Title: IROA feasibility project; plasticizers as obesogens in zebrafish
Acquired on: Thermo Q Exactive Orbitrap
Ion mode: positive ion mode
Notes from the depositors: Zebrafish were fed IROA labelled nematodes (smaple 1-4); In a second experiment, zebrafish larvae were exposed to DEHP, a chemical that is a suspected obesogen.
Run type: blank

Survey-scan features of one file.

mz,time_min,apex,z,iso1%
213.148,12.46,1.2e5,1,11
195.137,12.46,6.4e4,1,13
227.163,12.47,2.9e4,-,-
102.028,12.47,3.0e4,-,-
92.522,12.48,1.0e5,-,-
112.520,12.48,2.4e4,-,-
89.507,12.49,8.5e4,-,-
273.206,12.50,3.8e4,-,-
151.112,12.50,1.9e4,-,-
252.122,12.50,1.8e4,-,-
311.185,12.51,1.3e5,1,23
85.076,12.51,4.3e4,-,-
293.173,12.51,3.0e4,-,-
198.112,12.51,1.6e4,-,-
288.253,12.52,3.7e4,-,-
310.234,12.52,3.2e4,1,20
137.096,12.52,1.9e4,-,-
89.506,12.52,7.3e4,-,-
216.095,12.52,1.7e4,-,-
193.158,12.53,1.7e4,-,-
116.015,12.53,1.6e4,-,-
281.247,12.54,1.6e4,-,-
83.517,12.55,3.4e4,-,-
307.224,12.55,1.6e4,-,-
256.226,12.55,3.2e4,-,-
243.195,12.56,2.8e4,-,-
235.168,12.56,1.7e4,-,-
278.208,12.57,3.0e4,-,-
384.295,12.57,1.7e4,-,-
217.180,12.58,1.0e5,1,14
323.256,12.58,2.8e4,-,-
189.607,12.58,2.7e4,-,-
193.122,12.58,1.3e5,1,14
169.093,12.58,4.7e4,-,-
201.204,12.58,2.7e4,-,-
309.169,12.58,1.7e4,-,-
283.262,12.59,1.8e4,-,-
337.235,12.60,2.1e4,-,-
244.262,12.61,1.3e5,1,19
85.076,12.61,3.2e4,-,-
